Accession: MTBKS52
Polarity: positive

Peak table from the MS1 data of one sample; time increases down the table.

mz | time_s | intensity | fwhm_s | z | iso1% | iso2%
186.955 | 347 | 2.5e1 | 5 | - | - | -
154.986 | 349 | 1.9e1 | 4 | - | - | -
719.214 | 350 | 3.4e1 | 4 | - | - | -
114.967 | 350 | 1.4e1 | 9 | - | - | -
754.244 | 351 | 2.9e1 | 4 | - | - | -
158.001 | 351 | 1.4e1 | 11 | - | - | -
141.960 | 352 | 6.4e1 | 9 | - | - | -
112.016 | 352 | 2.5e1 | 9 | - | - | -
112.013 | 353 | 2.2e1 | 4 | - | - | -
171.149 | 353 | 1.8e1 | 3 | - | - | -
139.037 | 354 | 5.9e1 | 4 | - | - | -
237.956 | 354 | 5.9e1 | 4 | - | - | -
233.985 | 354 | 3.4e1 | 4 | - | - | -
689.197 | 355 | 2.4e1 | 3 | - | - | -
1463.540 | 356 | 6.3e1 | 4 | - | - | -
358.143 | 356 | 3.7e1 | 4 | - | - | -
1023.165 | 357 | 2.4e1 | 6 | - | - | -
1469.033 | 357 | 5.7e1 | 4 | - | - | -
186.959 | 357 | 3.6e1 | 4 | - | - | -
158.003 | 357 | 2.1e1 | 5 | - | - | -
169.977 | 357 | 1.5e1 | 5 | - | - | -
141.961 | 358 | 5.9e1 | 15 | - | - | -
1136.760 | 358 | 1.5e1 | 4 | - | - | -
115.963 | 359 | 1.8e1 | 9 | - | - | -
211.133 | 360 | 4.9e1 | 4 | - | - | -
112.017 | 360 | 2.6e1 | 12 | - | - | -
111.981 | 361 | 2.3e1 | 4 | - | - | -
701.196 | 362 | 1.7e1 | 4 | - | - | -
113.966 | 363 | 6.4e1 | 10 | - | - | -
469.110 | 363 | 5.1e1 | 4 | - | - | -
353.086 | 363 | 2.8e1 | 5 | - | - | -
139.985 | 363 | 1.3e1 | 4 | - | - | -
557.166 | 365 | 2.4e1 | 5 | - | - | -
114.969 | 365 | 1.4e1 | 5 | - | - | -
159.962 | 366 | 1.6e1 | 8 | - | - | -
182.985 | 366 | 1.5e1 | 2 | - | - | -
671.193 | 367 | 6.0e1 | 4 | - | - | -
629.131 | 367 | 4.1e1 | 4 | - | - | -
111.986 | 367 | 2.3e1 | 14 | - | - | -
128.952 | 368 | 5.3e1 | 42 | - | - | -
1463.774 | 369 | 1.5e1 | 3 | - | - | -
110.019 | 369 | 1.8e1 | 42 | - | - | -
154.992 | 370 | 1.7e1 | 6 | - | - | -
570.346 | 371 | 1.5e1 | 9 | - | - | -
171.992 | 371 | 1.4e1 | 4 | - | - | -
102.090 | 371 | 1.5e1 | 11 | - | - | -
158.002 | 373 | 2.9e1 | 6 | - | - | -
115.074 | 374 | 2.4e1 | 4 | - | - | -
169.978 | 376 | 1.9e1 | 6 | - | - | -
130.967 | 376 | 5.9e1 | 33 | - | - | -
113.964 | 377 | 7.2e1 | 50 | - | - | -
509.151 | 377 | 2.9e1 | 3 | - | - | -
331.084 | 377 | 2.4e1 | 5 | - | - | -
158.005 | 377 | 2.0e1 | 5 | - | - | -
159.962 | 377 | 1.3e1 | 4 | - | - | -
154.998 | 378 | 2.6e1 | 3 | - | - | -
161.131 | 378 | 2.5e1 | 4 | - | - | -
197.157 | 378 | 2.2e1 | 3 | - | - | -
179.143 | 379 | 5.6e1 | 4 | - | - | -
115.964 | 380 | 1.5e1 | 6 | - | - | -
481.311 | 380 | 6.0e1 | 5 | - | - | -
301.255 | 380 | 3.4e1 | 4 | - | - | -
159.966 | 380 | 1.8e1 | 4 | - | - | -
283.241 | 380 | 1.5e1 | 6 | - | - | -
186.958 | 382 | 4.0e1 | 13 | - | - | -
117.961 | 383 | 1.3e1 | 7 | - | - | -
442.261 | 383 | 2.2e1 | 5 | - | - | -
547.293 | 384 | 7.1e1 | 4 | - | - | -
141.961 | 384 | 5.6e1 | 15 | - | - | -
556.150 | 384 | 5.5e1 | 6 | - | - | -
832.143 | 384 | 3.7e1 | 4 | - | - | -
817.192 | 384 | 3.5e1 | 5 | - | - | -
102.091 | 384 | 1.5e1 | 8 | - | - | -
744.199 | 384 | 1.3e1 | 3 | - | - | -
556.160 | 384 | 5.6e1 | 4 | - | - | -
810.278 | 384 | 5.2e1 | 5 | - | - | -
281.221 | 384 | 3.1e1 | 3 | - | - | -
833.162 | 384 | 2.4e1 | 5 | - | - | -
866.299 | 384 | 1.6e1 | 3 | - | - | -
255.210 | 385 | 5.0e1 | 3 | - | - | -
177.053 | 385 | 4.4e1 | 3 | - | - | -
1579.450 | 385 | 4.4e1 | 3 | - | - | -
1574.492 | 385 | 2.6e1 | 2 | - | - | -
418.084 | 385 | 2.2e1 | 5 | - | - | -
1539.493 | 385 | 1.8e1 | 4 | - | - | -
808.702 | 385 | 1.6e1 | 3 | - | - | -
802.218 | 385 | 6.3e1 | 5 | - | - | -
548.289 | 385 | 2.1e1 | 4 | - | - | -
145.946 | 385 | 1.5e1 | 4 | - | - | -
871.171 | 385 | 1.4e1 | 5 | - | - | -
169.981 | 386 | 1.6e1 | 3 | - | - | -
112.958 | 387 | 1.7e1 | 6 | - | - | -
100.508 | 387 | 1.5e1 | 18 | - | - | -
113.061 | 387 | 1.4e1 | 5 | - | - | -
113.964 | 388 | 6.4e1 | 11 | - | - | -
128.951 | 388 | 5.4e1 | 8 | - | - | -
171.994 | 388 | 1.5e1 | 5 | - | - | -
419.097 | 389 | 5.8e1 | 6 | - | - | -
166.086 | 389 | 1.8e1 | 5 | - | - | -
139.991 | 389 | 1.6e1 | 3 | - | - | -
729.196 | 389 | 5.2e1 | 2 | - | - | -
154.993 | 390 | 2.4e1 | 4 | - | - | -
115.964 | 391 | 1.9e1 | 14 | - | - | -
186.957 | 391 | 4.3e1 | 10 | - | - | -
169.980 | 392 | 1.7e1 | 4 | - | - | -
159.963 | 392 | 1.6e1 | 5 | - | - | -
110.020 | 393 | 2.0e1 | 10 | - | - | -
509.152 | 393 | 1.5e1 | 2 | - | - | -
139.986 | 394 | 2.5e1 | 6 | - | - | -
102.089 | 394 | 1.7e1 | 6 | - | - | -
112.959 | 395 | 1.4e1 | 9 | - | - | -
114.972 | 395 | 1.3e1 | 12 | - | - | -
141.958 | 396 | 6.1e1 | 10 | - | - | -
111.982 | 397 | 2.5e1 | 4 | - | - | -
169.977 | 397 | 2.0e1 | 4 | - | - | -
549.299 | 397 | 4.9e1 | 5 | - | - | -
111.516 | 398 | 1.5e1 | 10 | - | - | -
128.952 | 399 | 6.1e1 | 41 | - | - | -
186.960 | 399 | 4.0e1 | 6 | - | - | -
800.284 | 399 | 2.5e1 | 7 | - | - | -
568.316 | 399 | 1.8e1 | 4 | - | - | -
182.979 | 399 | 1.5e1 | 7 | - | - | -
113.965 | 400 | 6.9e1 | 10 | - | - | -
154.994 | 401 | 2.1e1 | 6 | - | - | -
182.979 | 401 | 1.5e1 | 7 | - | - | -
100.506 | 402 | 1.4e1 | 9 | - | - | -
111.982 | 402 | 2.4e1 | 9 | - | - | -
143.962 | 402 | 1.6e1 | 6 | - | - | -
803.236 | 403 | 2.3e1 | 5 | - | - | -
102.091 | 403 | 1.7e1 | 13 | - | - | -
130.968 | 404 | 6.5e1 | 11 | - | - | -
111.520 | 405 | 1.4e1 | 2 | - | - | -
557.159 | 406 | 3.0e1 | 6 | - | - | -
838.268 | 406 | 1.7e1 | 6 | - | - | -
141.958 | 406 | 5.4e1 | 7 | - | - | -
113.965 | 407 | 7.2e1 | 167 | - | - | -
110.018 | 407 | 2.4e1 | 17 | - | - | -
115.962 | 407 | 1.6e1 | 9 | - | - | -
169.974 | 409 | 2.1e1 | 11 | - | - | -
158.005 | 409 | 1.8e1 | 3 | - | - | -
115.968 | 412 | 2.0e1 | 5 | - | - | -
145.930 | 412 | 1.9e1 | 9 | - | - | -
182.988 | 412 | 1.3e1 | 4 | - | - | -
130.967 | 413 | 6.6e1 | 52 | - | - | -
186.959 | 413 | 4.9e1 | 6 | - | - | -
139.988 | 414 | 1.6e1 | 8 | - | - | -
143.958 | 416 | 1.5e1 | 4 | - | - | -
169.979 | 417 | 1.6e1 | 5 | - | - | -
115.963 | 418 | 2.4e1 | 4 | - | - | -
100.508 | 420 | 1.7e1 | 8 | - | - | -
159.960 | 420 | 1.3e1 | 4 | - | - | -
115.967 | 420 | 2.3e1 | 2 | - | - | -
631.152 | 421 | 1.6e1 | 6 | - | - | -
139.987 | 421 | 1.3e1 | 4 | - | - | -
141.960 | 422 | 6.7e1 | 15 | - | - | -
169.979 | 422 | 1.6e1 | 8 | - | - | -
115.964 | 424 | 1.9e1 | 5 | - | - | -
154.996 | 424 | 1.9e1 | 9 | - | - | -
110.019 | 424 | 2.5e1 | 4 | - | - | -
112.958 | 424 | 2.1e1 | 3 | - | - | -
111.982 | 426 | 3.2e1 | 10 | - | - | -
714.064 | 426 | 2.2e1 | 4 | - | - | -
115.967 | 426 | 1.7e1 | 7 | - | - | -
712.214 | 427 | 3.1e1 | 4 | - | - | -
171.989 | 427 | 1.6e1 | 6 | - | - | -
307.086 | 428 | 3.7e1 | 7 | - | - | -
277.211 | 428 | 1.9e1 | 3 | - | - | -
182.980 | 429 | 1.8e1 | 4 | - | - | -
107.085 | 430 | 1.7e1 | 5 | - | - | -
352.226 | 430 | 6.2e1 | 4 | - | - | -
374.289 | 430 | 6.0e1 | 6 | - | - | -
367.178 | 430 | 3.5e1 | 6 | - | - | -
311.226 | 430 | 3.2e1 | 4 | - | - | -
505.336 | 430 | 2.8e1 | 4 | - | - | -
196.143 | 430 | 2.4e1 | 5 | - | - | -
133.102 | 430 | 2.1e1 | 7 | - | - | -
621.434 | 430 | 1.6e1 | 4 | - | - | -
385.151 | 431 | 6.2e1 | 4 | - | - | -
257.188 | 431 | 5.4e1 | 4 | - | - | -
213.150 | 431 | 3.7e1 | 7 | - | - | -
311.222 | 431 | 3.1e1 | 4 | - | - | -
267.065 | 431 | 2.9e1 | 7 | - | - | -
133.097 | 431 | 2.0e1 | 7 | - | - | -
362.133 | 431 | 1.7e1 | 4 | - | - | -
163.044 | 431 | 1.3e1 | 3 | - | - | -
149.133 | 431 | 6.3e1 | 8 | - | - | -
235.169 | 431 | 3.9e1 | 3 | 1 | 23 | -
177.126 | 431 | 3.7e1 | 7 | - | - | -
135.116 | 431 | 2.7e1 | 7 | - | - | -
709.369 | 431 | 1.6e1 | 5 | - | - | -
487.343 | 431 | 1.6e1 | 6 | - | - | -
424.152 | 431 | 1.4e1 | 5 | - | - | -
346.259 | 432 | 2.5e1 | 3 | - | - | -
115.962 | 432 | 1.3e1 | 2 | - | - | -
111.518 | 432 | 1.3e1 | 8 | - | - | -
158.002 | 432 | 2.0e1 | 13 | - | - | -
114.974 | 432 | 1.4e1 | 15 | - | - | -
115.966 | 434 | 1.8e1 | 3 | - | - | -
102.091 | 434 | 1.8e1 | 5 | - | - | -
675.227 | 434 | 1.6e1 | 5 | - | - | -
159.965 | 435 | 1.4e1 | 5 | - | - | -
275.205 | 436 | 2.7e1 | 3 | - | - | -
186.959 | 436 | 4.4e1 | 9 | - | - | -
139.986 | 437 | 1.7e1 | 3 | - | - | -
115.963 | 438 | 2.0e1 | 3 | - | - | -
141.961 | 439 | 6.2e1 | 14 | - | - | -
112.964 | 441 | 1.4e1 | 4 | - | - | -
115.966 | 442 | 2.9e1 | 4 | - | - | -
145.929 | 443 | 1.6e1 | 15 | - | - | -
141.958 | 443 | 6.3e1 | 12 | - | - | -
111.983 | 443 | 2.7e1 | 18 | - | - | -
143.960 | 444 | 1.4e1 | 11 | - | - | -
112.956 | 444 | 1.3e1 | 14 | - | - | -
128.951 | 445 | 5.7e1 | 17 | - | - | -
112.016 | 445 | 3.8e1 | 26 | - | - | -
159.965 | 445 | 1.7e1 | 9 | - | - | -
100.509 | 445 | 2.2e1 | 18 | - | - | -
110.019 | 446 | 2.9e1 | 23 | - | - | -
186.959 | 447 | 4.9e1 | 9 | - | - | -
111.520 | 447 | 1.4e1 | 4 | - | - | -
115.965 | 448 | 2.3e1 | 5 | - | - | -
323.082 | 449 | 4.0e1 | 6 | - | - | -
141.962 | 449 | 6.2e1 | 6 | - | - | -
238.063 | 450 | 2.4e1 | 5 | - | - | -
128.954 | 451 | 5.5e1 | 5 | - | - | -
612.289 | 453 | 6.7e1 | 5 | - | - | -
147.118 | 453 | 5.2e1 | 7 | - | - | -
211.135 | 453 | 1.9e1 | 2 | - | - | -
613.304 | 453 | 5.4e1 | 4 | - | - | -
348.277 | 453 | 2.8e1 | 5 | - | - | -
323.089 | 453 | 2.7e1 | 4 | - | - | -
426.169 | 453 | 2.2e1 | 3 | - | - | -
596.301 | 453 | 2.0e1 | 3 | - | - | -
165.127 | 454 | 6.9e1 | 10 | - | - | -
196.137 | 454 | 3.8e1 | 4 | - | - | -
283.062 | 454 | 2.9e1 | 5 | - | - | -
481.303 | 454 | 1.8e1 | 4 | - | - | -
186.955 | 455 | 3.1e1 | 5 | - | - | -
123.114 | 455 | 1.3e1 | 6 | - | - | -
363.288 | 455 | 1.5e1 | 5 | - | - | -
141.960 | 456 | 5.2e1 | 8 | - | - | -
712.396 | 457 | 4.6e1 | 7 | - | - | -
313.244 | 457 | 1.7e1 | 9 | - | - | -
685.450 | 457 | 4.9e1 | 3 | - | - | -
1097.553 | 457 | 3.2e1 | 7 | - | - | -
625.458 | 457 | 2.2e1 | 6 | - | - | -
107.086 | 457 | 1.7e1 | 8 | - | - | -
1044.644 | 457 | 1.4e1 | 4 | - | - | -
114.970 | 457 | 1.4e1 | 5 | - | - | -
507.370 | 458 | 6.9e1 | 7 | 1 | 34 | -
376.304 | 458 | 6.6e1 | 3 | - | - | -
177.128 | 458 | 6.1e1 | 8 | - | - | -
159.117 | 458 | 5.9e1 | 8 | 1 | 21 | -
167.144 | 458 | 4.5e1 | 4 | - | - | -
389.164 | 458 | 4.4e1 | 8 | - | - | -
348.267 | 458 | 4.2e1 | 5 | - | - | -
489.347 | 458 | 3.1e1 | 3 | - | - | -
1097.530 | 458 | 3.0e1 | 6 | - | - | -
171.099 | 458 | 2.9e1 | 3 | - | - | -
696.385 | 458 | 1.9e1 | 2 | - | - | -
111.080 | 458 | 1.3e1 | 6 | - | - | -
600.334 | 458 | 5.9e1 | 3 | - | - | -
135.115 | 458 | 5.3e1 | 3 | - | - | -
133.101 | 458 | 5.1e1 | 12 | - | - | -
426.169 | 458 | 2.7e1 | 4 | - | - | -
602.330 | 458 | 2.3e1 | 3 | - | - | -
257.230 | 458 | 1.9e1 | 3 | - | - | -
686.443 | 458 | 1.7e1 | 8 | - | - | -
102.092 | 458 | 1.5e1 | 16 | - | - | -
981.458 | 458 | 1.4e1 | 3 | - | - | -
362.292 | 459 | 4.3e1 | 9 | - | - | -
481.310 | 459 | 3.3e1 | 3 | - | - | -
162.139 | 459 | 5.3e1 | 4 | - | - | -
119.084 | 460 | 3.8e1 | 3 | - | - | -
105.070 | 460 | 2.1e1 | 7 | - | - | -
171.992 | 460 | 1.5e1 | 7 | - | - | -
182.979 | 461 | 1.4e1 | 7 | - | - | -
137.132 | 463 | 3.2e1 | 6 | - | - | -
162.137 | 463 | 6.6e1 | 5 | - | - | -
133.104 | 463 | 4.7e1 | 5 | - | - | -
453.275 | 463 | 4.3e1 | 5 | - | - | -
487.231 | 463 | 3.0e1 | 4 | - | - | -
272.085 | 463 | 1.6e1 | 6 | - | - | -
481.247 | 463 | 1.5e1 | 5 | - | - | -
119.087 | 464 | 4.6e1 | 5 | 1 | 16 | -
749.298 | 464 | 3.4e1 | 2 | - | - | -
452.222 | 464 | 2.7e1 | 4 | - | - | -
484.249 | 464 | 4.8e1 | 4 | - | - | -
236.070 | 465 | 1.3e1 | 4 | - | - | -
111.983 | 466 | 2.2e1 | 5 | - | - | -
159.961 | 467 | 1.3e1 | 3 | - | - | -
186.960 | 467 | 5.1e1 | 13 | - | - | -
139.990 | 467 | 1.7e1 | 7 | - | - | -
102.094 | 467 | 1.4e1 | 6 | - | - | -
112.957 | 468 | 1.6e1 | 9 | - | - | -
111.986 | 469 | 2.8e1 | 8 | - | - | -
115.967 | 470 | 1.9e1 | 18 | - | - | -
159.969 | 470 | 1.5e1 | 6 | - | - | -
143.957 | 470 | 1.4e1 | 3 | - | - | -
171.990 | 471 | 1.6e1 | 13 | - | - | -
141.960 | 473 | 7.1e1 | 18 | - | - | -
171.995 | 473 | 1.7e1 | 10 | - | - | -
679.260 | 474 | 1.9e1 | 5 | - | - | -
159.962 | 474 | 1.6e1 | 5 | - | - | -
258.889 | 474 | 1.3e1 | 7 | - | - | -
531.288 | 475 | 4.7e1 | 3 | - | - | -
110.018 | 475 | 3.2e1 | 38 | - | - | -
551.322 | 475 | 2.7e1 | 5 | - | - | -
636.242 | 475 | 2.1e1 | 6 | - | - | -
607.302 | 475 | 3.4e1 | 5 | - | - | -
532.305 | 475 | 2.1e1 | 5 | - | - | -
158.002 | 475 | 1.7e1 | 6 | - | - | -
114.969 | 475 | 1.5e1 | 21 | - | - | -
117.956 | 476 | 1.3e1 | 7 | - | - | -
169.983 | 477 | 1.7e1 | 6 | - | - | -
682.269 | 478 | 2.3e1 | 5 | - | - | -
156.969 | 478 | 1.3e1 | 4 | - | - | -
257.229 | 478 | 5.8e1 | 4 | - | - | -
568.317 | 478 | 4.8e1 | 7 | - | - | -
607.316 | 478 | 3.9e1 | 4 | - | - | -
505.280 | 478 | 3.3e1 | 3 | - | - | -
680.259 | 478 | 2.5e1 | 3 | - | - | -
283.241 | 479 | 4.7e1 | 7 | - | - | -
679.262 | 479 | 1.9e1 | 4 | - | - | -
603.354 | 479 | 1.7e1 | 4 | - | - | -
531.297 | 479 | 6.8e1 | 5 | 1 | 51 | -
186.957 | 479 | 5.0e1 | 7 | - | - | -
513.283 | 479 | 2.7e1 | 8 | - | - | -
100.508 | 479 | 1.8e1 | 6 | - | - | -
258.228 | 479 | 1.3e1 | 4 | - | - | -
312.117 | 480 | 1.6e1 | 2 | - | - | -
547.285 | 480 | 2.5e1 | 5 | - | - | -
637.228 | 480 | 1.8e1 | 5 | - | - | -
143.959 | 482 | 1.5e1 | 9 | - | - | -
130.967 | 484 | 6.4e1 | 80 | - | - | -
102.092 | 485 | 1.8e1 | 18 | - | - | -
141.959 | 485 | 6.4e1 | 5 | - | - | -
159.967 | 485 | 1.5e1 | 11 | - | - | -
143.960 | 486 | 1.6e1 | 3 | - | - | -
139.988 | 486 | 1.6e1 | 4 | - | - | -
158.005 | 487 | 2.2e1 | 7 | - | - | -
169.980 | 488 | 1.8e1 | 5 | - | - | -
186.960 | 488 | 4.9e1 | 4 | - | - | -
154.996 | 489 | 2.4e1 | 5 | - | - | -
159.963 | 489 | 1.5e1 | 6 | - | - | -
100.508 | 490 | 2.4e1 | 16 | - | - | -
149.020 | 491 | 2.4e1 | 6 | - | - | -
111.985 | 492 | 2.6e1 | 4 | - | - | -
169.981 | 492 | 2.1e1 | 3 | - | - | -
112.959 | 494 | 2.3e1 | 9 | - | - | -
143.955 | 495 | 1.5e1 | 8 | - | - | -
102.014 | 496 | 1.4e1 | 3 | - | - | -
111.983 | 498 | 2.3e1 | 5 | - | - | -
141.961 | 500 | 7.2e1 | 16 | - | - | -
159.969 | 500 | 1.4e1 | 5 | - | - | -
186.958 | 500 | 5.4e1 | 18 | - | - | -
143.962 | 500 | 1.5e1 | 3 | - | - | -
100.509 | 504 | 2.6e1 | 7 | - | - | -
128.953 | 505 | 6.3e1 | 48 | - | - | -
186.953 | 505 | 5.6e1 | 5 | - | - | -
113.021 | 505 | 1.4e1 | 3 | - | - | -
143.957 | 506 | 1.6e1 | 3 | - | - | -
145.930 | 507 | 1.5e1 | 9 | - | - | -
241.884 | 508 | 1.6e1 | 5 | - | - | -
102.091 | 508 | 1.3e1 | 5 | - | - | -
111.980 | 509 | 2.5e1 | 20 | - | - | -
293.213 | 509 | 2.1e1 | 4 | - | - | -
186.960 | 510 | 5.0e1 | 5 | - | - | -
565.297 | 510 | 1.6e1 | 4 | - | - | -
154.994 | 511 | 2.4e1 | 3 | - | - | -
171.995 | 511 | 1.7e1 | 7 | - | - | -
110.017 | 512 | 2.9e1 | 5 | - | - | -
139.986 | 513 | 2.2e1 | 15 | - | - | -
159.966 | 514 | 1.3e1 | 6 | - | - | -
100.509 | 514 | 2.3e1 | 6 | - | - | -
112.958 | 514 | 1.8e1 | 3 | - | - | -
258.885 | 515 | 1.3e1 | 7 | - | - | -
154.990 | 516 | 3.1e1 | 6 | - | - | -
169.976 | 516 | 1.9e1 | 3 | - | - | -
102.091 | 517 | 1.3e1 | 7 | - | - | -
112.967 | 517 | 1.6e1 | 2 | - | - | -
139.989 | 520 | 2.4e1 | 5 | - | - | -
110.019 | 521 | 3.6e1 | 7 | - | - | -
113.062 | 521 | 1.7e1 | 7 | - | - | -
171.989 | 523 | 1.4e1 | 8 | - | - | -
169.978 | 526 | 1.9e1 | 9 | - | - | -
111.519 | 527 | 1.7e1 | 29 | - | - | -
186.954 | 527 | 4.7e1 | 5 | - | - | -
112.961 | 527 | 1.9e1 | 6 | - | - | -
158.003 | 529 | 1.5e1 | 5 | - | - | -
128.953 | 529 | 6.1e1 | 46 | - | - | -
115.965 | 530 | 2.4e1 | 23 | - | - | -
112.961 | 531 | 1.9e1 | 7 | - | - | -
159.964 | 531 | 1.4e1 | 7 | - | - | -
154.992 | 533 | 2.5e1 | 6 | - | - | -
158.007 | 533 | 1.5e1 | 4 | - | - | -
102.090 | 534 | 1.4e1 | 4 | - | - | -
143.960 | 535 | 2.1e1 | 6 | - | - | -
476.268 | 536 | 1.9e1 | 4 | - | - | -
184.988 | 536 | 1.5e1 | 5 | - | - | -
